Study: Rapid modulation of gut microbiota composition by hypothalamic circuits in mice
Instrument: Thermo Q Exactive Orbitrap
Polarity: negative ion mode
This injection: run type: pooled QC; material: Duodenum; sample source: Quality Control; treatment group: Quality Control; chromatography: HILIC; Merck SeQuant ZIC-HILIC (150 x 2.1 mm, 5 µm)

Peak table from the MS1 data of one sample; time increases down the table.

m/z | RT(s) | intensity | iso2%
265.0824 | 286 | 1.0e5 | -
197.0438 | 286 | 7.9e4 | -
112.9828 | 286 | 6.9e4 | -
212.9994 | 286 | 6.6e4 | -
183.0567 | 286 | 6.1e4 | -
136.8929 | 286 | 5.6e4 | -
330.1304 | 286 | 5.4e4 | -
197.0561 | 286 | 4.6e4 | -
666.1630 | 286 | 2.7e4 | -
303.0834 | 286 | 2.3e4 | -
134.8663 | 290 | 6.5e5 | -
182.9827 | 290 | 4.2e5 | -
291.0831 | 290 | 4.0e5 | -
281.0545 | 290 | 4.0e5 | -
231.9319 | 290 | 3.5e5 | -
223.0497 | 290 | 3.0e5 | -
308.0733 | 290 | 1.9e5 | -
245.0779 | 290 | 1.7e5 | -
283.0512 | 290 | 1.4e5 | -
556.3317 | 290 | 1.4e5 | -
183.0052 | 290 | 1.2e5 | -
225.0464 | 290 | 1.2e5 | -
332.1463 | 290 | 1.2e5 | -
347.1350 | 290 | 1.2e5 | -
236.0603 | 290 | 1.1e5 | -
507.2229 | 290 | 1.0e5 | -
350.1279 | 290 | 1.0e5 | -
702.3661 | 290 | 8.7e4 | -
156.0063 | 290 | 8.1e4 | -
82.9465 | 290 | 7.5e4 | -
738.5092 | 290 | 7.3e4 | -
72.9932 | 290 | 7.3e4 | -
241.0124 | 290 | 7.2e4 | -
417.1992 | 290 | 7.2e4 | -
286.0413 | 290 | 6.2e4 | -
368.1230 | 290 | 6.2e4 | -
122.9771 | 290 | 5.8e4 | -
311.1685 | 290 | 5.8e4 | -
155.8754 | 290 | 5.6e4 | -
221.0306 | 290 | 4.8e4 | -
145.0156 | 290 | 4.3e4 | -
740.5246 | 290 | 4.0e4 | -
151.0160 | 290 | 4.0e4 | -
120.0397 | 290 | 3.8e4 | -
115.0162 | 290 | 3.7e4 | -
257.8193 | 290 | 3.5e4 | -
188.0702 | 290 | 3.3e4 | -
62.9853 | 290 | 3.1e4 | -
129.0400 | 290 | 2.9e4 | -
166.0518 | 290 | 2.7e4 | -
169.0516 | 293 | 3.4e5 | -
133.0155 | 293 | 3.4e5 | -
136.8644 | 293 | 2.8e5 | -
157.0282 | 293 | 2.2e5 | -
164.8371 | 293 | 2.1e5 | -
99.0096 | 293 | 1.4e5 | -
211.0290 | 293 | 1.3e5 | -
187.8615 | 293 | 1.3e5 | -
167.0570 | 293 | 1.2e5 | -
161.0466 | 293 | 1.0e5 | -
259.0222 | 293 | 9.4e4 | -
530.2783 | 293 | 9.2e4 | -
189.0414 | 293 | 8.1e4 | -
236.0052 | 293 | 8.1e4 | -
189.8586 | 293 | 8.0e4 | -
100.0049 | 293 | 7.7e4 | -
116.9084 | 293 | 6.8e4 | -
153.0238 | 293 | 6.7e4 | -
238.0206 | 293 | 6.2e4 | -
189.0048 | 293 | 6.0e4 | -
265.1476 | 293 | 5.7e4 | -
163.9094 | 293 | 5.3e4 | -
577.1598 | 293 | 5.3e4 | -
308.1097 | 293 | 5.3e4 | -
218.0130 | 293 | 5.0e4 | -
110.9770 | 293 | 5.0e4 | -
197.8086 | 293 | 5.0e4 | -
208.9860 | 293 | 4.5e4 | -
192.0343 | 293 | 4.3e4 | -
152.9874 | 293 | 4.0e4 | -
120.9025 | 293 | 3.6e4 | -
107.9951 | 293 | 3.5e4 | -
184.9851 | 293 | 2.8e4 | -
175.0257 | 296 | 2.9e5 | -
411.1081 | 296 | 2.4e5 | -
245.1143 | 296 | 2.4e5 | -
440.1691 | 296 | 2.3e5 | -
207.0516 | 296 | 1.8e5 | -
211.0021 | 296 | 1.6e5 | -
467.1882 | 296 | 1.4e5 | -
225.0078 | 296 | 1.3e5 | -
255.0885 | 296 | 1.2e5 | -
154.9998 | 296 | 8.5e4 | -
890.4242 | 296 | 8.3e4 | -
126.0209 | 296 | 7.6e4 | -
142.9997 | 296 | 6.9e4 | -
69.0094 | 296 | 6.6e4 | -
363.1299 | 296 | 6.4e4 | -
392.1385 | 296 | 6.3e4 | -
187.0268 | 296 | 6.2e4 | -
766.5423 | 296 | 5.7e4 | -
63.9925 | 296 | 5.5e4 | -
191.0204 | 296 | 5.2e4 | -
229.0132 | 296 | 5.1e4 | -
116.9298 | 296 | 4.8e4 | -
88.9886 | 296 | 4.6e4 | -
255.8220 | 296 | 4.4e4 | -
165.9071 | 296 | 3.8e4 | -
145.9247 | 296 | 2.8e4 | -
291.0984 | 299 | 5.8e5 | -
182.9973 | 299 | 2.9e5 | -
375.1314 | 299 | 1.5e5 | -
85.0299 | 299 | 1.2e5 | -
84.0096 | 299 | 9.2e4 | -
327.0756 | 299 | 8.8e4 | -
112.9921 | 299 | 6.8e4 | -
305.0124 | 299 | 5.3e4 | -
187.9426 | 299 | 5.2e4 | -
88.0045 | 299 | 4.9e4 | -
392.1747 | 299 | 4.4e4 | -
714.5093 | 299 | 4.3e4 | -
193.0363 | 299 | 3.5e4 | -
465.2988 | 299 | 3.1e4 | -
756.3421 | 303 | 2.5e5 | -
111.0101 | 303 | 1.6e5 | -
390.0981 | 303 | 9.8e4 | -
122.0261 | 303 | 3.6e4 | -
138.0571 | 303 | 2.1e4 | -
357.0553 | 306 | 5.5e5 | -
187.0036 | 306 | 2.5e5 | -
333.0939 | 306 | 2.4e5 | -
371.0057 | 306 | 2.3e5 | -
664.3032 | 306 | 2.0e5 | -
373.0025 | 306 | 1.4e5 | -
183.0006 | 306 | 1.3e5 | -
539.1810 | 306 | 1.2e5 | -
61.9862 | 306 | 1.2e5 | -
151.0172 | 306 | 9.3e4 | -
110.0260 | 306 | 9.0e4 | -
200.0570 | 306 | 7.7e4 | -
278.9691 | 306 | 7.6e4 | -
475.0660 | 306 | 7.1e4 | -
244.0592 | 306 | 5.3e4 | -
197.0322 | 309 | 1.9e5 | -
265.0188 | 309 | 1.7e5 | -
108.0213 | 309 | 8.1e4 | -
204.0702 | 309 | 8.1e4 | -
189.0005 | 309 | 8.1e4 | -
555.3190 | 309 | 5.6e4 | -
90.9895 | 309 | 4.9e4 | -
73.9707 | 309 | 4.5e4 | -
187.0985 | 309 | 3.9e4 | -
780.2345 | 309 | 3.4e4 | -
119.0260 | 309 | 3.0e4 | -
232.0012 | 309 | 2.9e4 | -
120.0216 | 309 | 2.6e4 | -
91.9905 | 313 | 1.4e5 | -
84.9912 | 313 | 1.3e5 | -
158.0469 | 313 | 8.4e4 | -
126.0322 | 313 | 5.8e4 | -
228.9008 | 313 | 3.9e4 | -
447.1339 | 313 | 3.6e4 | -
137.0254 | 313 | 3.1e4 | -
444.3333 | 316 | 2.5e5 | -
236.0528 | 316 | 8.7e4 | -
130.0239 | 316 | 5.9e4 | -
666.1640 | 316 | 3.0e4 | -
399.2751 | 316 | 3.0e4 | -
138.8613 | 319 | 4.0e4 | -
94.9725 | 319 | 3.0e4 | -
163.0622 | 326 | 1.5e5 | -
239.9973 | 326 | 6.3e4 | -
79.9542 | 326 | 3.3e4 | -
145.0152 | 329 | 2.4e5 | -
106.0421 | 329 | 2.1e5 | -
168.9821 | 329 | 1.5e5 | -
180.0344 | 329 | 3.3e4 | -
90.9862 | 329 | 3.2e4 | -
82.3787 | 329 | 1.9e4 | -
706.3132 | 332 | 6.7e4 | -
514.6040 | 332 | 6.3e4 | -
183.0570 | 332 | 5.4e4 | -
158.0833 | 332 | 4.5e4 | -
514.2525 | 335 | 4.7e5 | -
182.9826 | 335 | 2.8e5 | -
514.3584 | 335 | 8.9e4 | -
514.5893 | 335 | 4.0e4 | -
71.7951 | 335 | 3.7e4 | -
212.9797 | 335 | 2.6e4 | -
514.2331 | 339 | 2.1e5 | -
271.1276 | 339 | 7.6e4 | -
514.3166 | 342 | 5.3e5 | -
514.3472 | 342 | 1.8e5 | -
128.8251 | 342 | 1.1e5 | -
480.2758 | 342 | 3.7e4 | -
128.5744 | 345 | 4.4e5 | -
498.2502 | 345 | 4.0e4 | -
79.9548 | 345 | 3.4e4 | -
90.9803 | 348 | 1.2e5 | -
473.1453 | 352 | 2.8e5 | -
80.9655 | 352 | 1.9e5 | -
408.0904 | 352 | 1.3e5 | -
188.0360 | 352 | 3.7e4 | -
286.0024 | 355 | 4.0e5 | -
128.0705 | 355 | 2.0e5 | -
271.9026 | 355 | 4.7e4 | -
94.9725 | 355 | 3.1e4 | -
183.0050 | 358 | 8.2e4 | -
512.3312 | 358 | 6.5e4 | -
336.1121 | 358 | 5.3e4 | -
96.9610 | 362 | 4.7e4 | -
91.0227 | 362 | 2.9e4 | -
178.0267 | 362 | 2.7e4 | -
134.0372 | 362 | 2.6e4 | -
134.8664 | 365 | 5.3e5 | -
182.9827 | 365 | 3.5e5 | -
231.9318 | 365 | 3.1e5 | -
136.8643 | 365 | 2.7e5 | -
187.8616 | 365 | 2.6e5 | -
211.0020 | 365 | 2.3e5 | -
164.8371 | 365 | 2.1e5 | -
169.0516 | 365 | 2.0e5 | -
189.8587 | 365 | 1.9e5 | -
238.0206 | 365 | 1.8e5 | -
96.0099 | 365 | 1.7e5 | -
119.0362 | 365 | 1.5e5 | -
71.0139 | 365 | 1.5e5 | -
130.9311 | 365 | 1.1e5 | -
103.0048 | 365 | 8.0e4 | -
134.8959 | 365 | 7.7e4 | -
190.9294 | 365 | 7.5e4 | -
154.9997 | 365 | 6.8e4 | -
100.0048 | 365 | 6.6e4 | -
111.0101 | 365 | 6.4e4 | -
72.9932 | 365 | 6.4e4 | -
140.0365 | 365 | 6.3e4 | -
126.0209 | 365 | 6.0e4 | -
138.0321 | 365 | 5.9e4 | -
204.0340 | 365 | 5.6e4 | -
124.0164 | 365 | 5.2e4 | -
137.0368 | 365 | 4.8e4 | -
63.9925 | 365 | 4.7e4 | -
114.0208 | 365 | 4.5e4 | -
152.9969 | 365 | 4.3e4 | -
140.0114 | 365 | 4.2e4 | -
109.0419 | 365 | 4.2e4 | -
161.0467 | 365 | 4.2e4 | -
110.0008 | 365 | 3.7e4 | -
125.0004 | 365 | 3.6e4 | -
133.0518 | 365 | 3.3e4 | -
666.1636 | 365 | 3.0e4 | -
187.0986 | 365 | 2.9e4 | -
528.2624 | 368 | 3.2e5 | -
149.0465 | 368 | 3.0e5 | -
173.0576 | 368 | 2.9e5 | -
83.0255 | 368 | 1.9e5 | -
144.9929 | 368 | 1.7e5 | -
150.0362 | 368 | 1.6e5 | -
170.9437 | 368 | 1.0e5 | -
254.9814 | 368 | 9.8e4 | -
742.5400 | 368 | 9.5e4 | -
212.9993 | 368 | 7.3e4 | -
182.0467 | 368 | 6.4e4 | -
118.9053 | 368 | 6.2e4 | -
138.0208 | 368 | 5.9e4 | -
191.0203 | 368 | 5.4e4 | -
182.9236 | 368 | 4.8e4 | -
138.8613 | 368 | 4.7e4 | -
121.0307 | 368 | 4.5e4 | -
153.0317 | 368 | 4.4e4 | -
173.0474 | 368 | 4.3e4 | -
137.9678 | 368 | 3.8e4 | -
136.0163 | 368 | 3.8e4 | -
159.0673 | 368 | 3.6e4 | -
163.0160 | 368 | 3.4e4 | -
135.0212 | 368 | 3.2e4 | -
94.0121 | 368 | 3.0e4 | -
73.9707 | 368 | 3.0e4 | -
159.0320 | 368 | 2.7e4 | -
164.9950 | 368 | 2.7e4 | -
162.0320 | 368 | 2.6e4 | -
133.9966 | 368 | 2.3e4 | -
247.0934 | 371 | 6.0e5 | -
718.3607 | 371 | 5.5e5 | -
226.0574 | 371 | 2.5e5 | -
310.0891 | 371 | 1.2e5 | -
337.0387 | 371 | 1.0e5 | -
183.0051 | 371 | 8.7e4 | -
136.0528 | 371 | 5.1e4 | -
116.9084 | 371 | 4.5e4 | -
139.0160 | 371 | 4.1e4 | -
88.0045 | 371 | 4.0e4 | -
303.0831 | 371 | 3.3e4 | -
113.0257 | 371 | 3.0e4 | -
148.0251 | 371 | 2.8e4 | -
146.9397 | 371 | 2.7e4 | -
199.0385 | 375 | 5.6e5 | -
762.3883 | 375 | 5.5e5 | -
417.1193 | 375 | 4.7e5 | -
555.2735 | 375 | 3.9e5 | -
90.9807 | 375 | 1.8e5 | -
91.0273 | 375 | 1.7e5 | -
201.0355 | 375 | 1.5e5 | -
126.9063 | 375 | 3.5e4 | -
106.0421 | 375 | 3.3e4 | -
714.5095 | 375 | 2.8e4 | -
175.0032 | 375 | 2.7e4 | -
759.2919 | 378 | 1.4e5 | -
79.9552 | 378 | 4.1e4 | -
225.0619 | 378 | 3.6e4 | -
270.7441 | 378 | 2.4e4 | -
423.2747 | 378 | 2.3e4 | -
514.2525 | 381 | 4.3e5 | -
507.2731 | 381 | 2.3e5 | -
706.3130 | 381 | 1.7e5 | -
539.1223 | 381 | 1.6e5 | -
509.2880 | 381 | 7.8e4 | -
496.2712 | 381 | 4.1e4 | -
144.0676 | 381 | 2.7e4 | -
128.5744 | 385 | 4.3e5 | -
515.3188 | 385 | 2.8e5 | -
772.5312 | 385 | 8.5e4 | -
704.2982 | 388 | 5.7e5 | -
774.5471 | 388 | 4.2e5 | 19
528.2988 | 388 | 4.1e5 | -
80.9655 | 388 | 2.9e5 | -
216.0994 | 388 | 1.4e5 | -
778.5778 | 388 | 7.2e4 | -
325.1841 | 388 | 2.3e4 | -
168.9822 | 391 | 6.5e5 | -
483.2726 | 391 | 6.3e5 | -
722.5147 | 391 | 4.2e5 | -
508.2216 | 391 | 4.0e5 | -
750.5477 | 391 | 4.0e5 | 17
179.0029 | 391 | 2.3e5 | -
161.0103 | 391 | 1.5e5 | -
192.0344 | 391 | 5.6e4 | -
191.9948 | 391 | 3.7e4 | -
885.5520 | 395 | 6.6e5 | 16
790.5413 | 395 | 4.0e5 | -
764.5262 | 395 | 3.1e5 | -
857.5219 | 395 | 2.2e5 | 22
762.5113 | 398 | 4.0e5 | -
738.5093 | 401 | 6.1e5 | -
740.5236 | 401 | 4.6e5 | -
139.0082 | 401 | 3.7e5 | -
90.9811 | 401 | 2.2e5 | -
714.5095 | 408 | 5.1e5 | -
833.5191 | 411 | 5.5e5 | -
861.5529 | 411 | 3.7e5 | 14
514.3471 | 411 | 3.3e5 | -
513.9749 | 411 | 2.2e5 | -
271.1268 | 411 | 1.4e5 | -
780.2277 | 411 | 5.6e4 | -
128.8251 | 414 | 3.1e5 | -
514.6025 | 414 | 2.2e5 | -
91.9902 | 414 | 2.2e5 | -
496.2709 | 414 | 1.1e5 | -
79.9566 | 414 | 6.8e4 | -
452.3022 | 414 | 5.9e4 | -
91.0283 | 418 | 1.7e5 | -
182.9969 | 418 | 1.7e5 | -
707.3166 | 418 | 1.3e5 | -
79.9552 | 418 | 5.5e4 | -
218.0495 | 421 | 3.0e5 | -
194.9976 | 421 | 1.1e5 | -
136.8644 | 424 | 3.3e5 | -
229.0062 | 424 | 2.6e5 | -
91.0178 | 424 | 4.3e4 | -
115.0413 | 424 | 4.1e4 | -
220.9631 | 424 | 3.7e4 | -
281.0512 | 427 | 6.6e5 | -
112.9891 | 427 | 6.3e5 | 9
320.9599 | 427 | 5.0e5 | -
135.9721 | 427 | 4.9e5 | -
85.0299 | 427 | 4.7e5 | -
256.0196 | 427 | 4.7e5 | -
297.0462 | 427 | 4.1e5 | -
342.2399 | 427 | 3.8e5 | -
325.0411 | 427 | 3.3e5 | -
257.0779 | 427 | 2.7e5 | -
182.9980 | 427 | 2.4e5 | -
147.0309 | 427 | 1.9e5 | -
723.4802 | 427 | 1.9e5 | -
162.9835 | 427 | 1.6e5 | -
83.0142 | 427 | 1.4e5 | -
365.0362 | 427 | 1.3e5 | -
292.0307 | 427 | 1.2e5 | -
124.9562 | 427 | 1.1e5 | -
352.9242 | 427 | 1.1e5 | -
227.0062 | 427 | 1.1e5 | -
183.0052 | 427 | 9.5e4 | -
72.9932 | 427 | 8.1e4 | -
347.0263 | 427 | 7.5e4 | -
437.2674 | 427 | 7.5e4 | -
63.5051 | 427 | 7.3e4 | -
433.2361 | 427 | 6.5e4 | -
140.0365 | 427 | 6.4e4 | -
144.0031 | 427 | 6.3e4 | -
191.0107 | 427 | 6.3e4 | -
